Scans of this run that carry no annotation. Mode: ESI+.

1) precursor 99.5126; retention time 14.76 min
strong (>30%): 88.005 97.010
medium (5-30%): 98.008
weak (<5%): 89.003 92.951

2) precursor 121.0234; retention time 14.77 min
strong (>30%): 84.957 88.020 96.943 99.004 100.034 106.016 107.011 110.014 111.021 119.021

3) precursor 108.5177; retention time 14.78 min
strong (>30%): 98.013
medium (5-30%): 86.007 87.005 88.005 89.001 97.009 98.953 104.016 106.016
weak (<5%): 95.012

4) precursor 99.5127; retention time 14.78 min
strong (>30%): 88.004 97.010
medium (5-30%): 87.004 96.010 98.008
weak (<5%): 78.998 89.004

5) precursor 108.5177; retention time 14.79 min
strong (>30%): 87.005 96.009 98.014
medium (5-30%): 86.007 89.949 95.013 97.008 105.014
weak (<5%): 89.008 100.013

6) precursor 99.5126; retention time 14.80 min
strong (>30%): 87.005 88.005 96.010 97.010
medium (5-30%): 89.002 98.007

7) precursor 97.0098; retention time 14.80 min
strong (>30%): 87.003 94.013 97.012
medium (5-30%): 77.999 85.005 86.005 88.005 90.948 92.998 95.012

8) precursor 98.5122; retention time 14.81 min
strong (>30%): 87.004 96.009 97.009
medium (5-30%): 77.999 86.008 88.004 90.946 95.012
weak (<5%): 89.004

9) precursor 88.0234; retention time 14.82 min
strong (>30%): 86.006
medium (5-30%): 74.936 77.003
weak (<5%): 85.920

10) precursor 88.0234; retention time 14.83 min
strong (>30%): 86.008
medium (5-30%): 74.939 77.999 84.947 88.023

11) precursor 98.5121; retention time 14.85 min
strong (>30%): 87.004 96.009
medium (5-30%): 97.010
weak (<5%): 77.999 86.007 88.004 90.949 95.011

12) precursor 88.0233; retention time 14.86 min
strong (>30%): 86.006
medium (5-30%): 74.936 77.001 77.988

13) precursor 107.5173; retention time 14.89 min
strong (>30%): 86.005 93.022
medium (5-30%): 84.013 88.954 95.015 96.009 96.999 99.940 105.030 106.001

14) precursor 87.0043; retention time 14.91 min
strong (>30%): 87.004
medium (5-30%): 84.016

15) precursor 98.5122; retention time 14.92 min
strong (>30%): 87.004 96.010
medium (5-30%): 77.999 86.007 95.012 97.011
weak (<5%): 90.947

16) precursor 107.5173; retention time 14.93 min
strong (>30%): 86.007 93.021
medium (5-30%): 79.022 84.016 87.970 90.944 95.013 96.010 104.005 105.999

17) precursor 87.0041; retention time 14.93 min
strong (>30%): 87.004
medium (5-30%): 77.004 78.000 84.014

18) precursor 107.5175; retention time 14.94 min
strong (>30%): 86.006 93.021
medium (5-30%): 84.014 87.010 95.009 96.012 96.104 97.953 98.011 99.015

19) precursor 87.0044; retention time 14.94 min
strong (>30%): 87.005
medium (5-30%): 77.999 84.017 85.005

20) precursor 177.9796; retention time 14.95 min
strong (>30%): 119.049 134.957 149.010 152.968 167.024 177.980
medium (5-30%): 135.946 153.955 155.978 158.963

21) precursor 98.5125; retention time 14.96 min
strong (>30%): 87.005 96.010
medium (5-30%): 77.999 90.948
weak (<5%): 86.007 97.010

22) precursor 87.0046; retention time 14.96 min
strong (>30%): 87.005
weak (<5%): 74.939 76.935 77.998 84.960

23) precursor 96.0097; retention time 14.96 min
strong (>30%): 87.004 96.009
medium (5-30%): 77.999 86.007 88.954 90.948
weak (<5%): 94.013 94.062

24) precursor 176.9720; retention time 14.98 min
strong (>30%): 84.959 131.974 133.991 134.955 149.012 150.949 167.024
medium (5-30%): 128.952 131.005 152.968

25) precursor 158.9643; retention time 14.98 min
strong (>30%): 90.947 97.969 113.964 115.981 131.975 135.946
medium (5-30%): 114.973 125.960 128.950 153.957

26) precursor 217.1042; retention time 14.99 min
strong (>30%): 217.106
medium (5-30%): 195.017 196.956 215.089
weak (<5%): 130.999 148.005 149.010 152.967 167.026 177.010

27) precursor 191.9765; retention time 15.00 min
strong (>30%): 164.984
medium (5-30%): 90.948 116.965 148.989 160.956 162.967 162.989
weak (<5%): 100.947 144.960 166.987

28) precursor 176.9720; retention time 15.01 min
strong (>30%): 158.962 167.023
medium (5-30%): 128.950 131.001 134.957 149.010 152.968 159.969 163.985 176.970

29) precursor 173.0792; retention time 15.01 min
strong (>30%): 90.904 150.015 171.061 173.079
medium (5-30%): 84.963 99.004 131.931 148.896 148.975 149.942

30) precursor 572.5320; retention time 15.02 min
strong (>30%): 134.969 187.996 510.533 526.503 535.533 539.498 540.498 543.505 544.000 572.525

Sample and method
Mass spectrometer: maXis
Run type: blank
Dataset: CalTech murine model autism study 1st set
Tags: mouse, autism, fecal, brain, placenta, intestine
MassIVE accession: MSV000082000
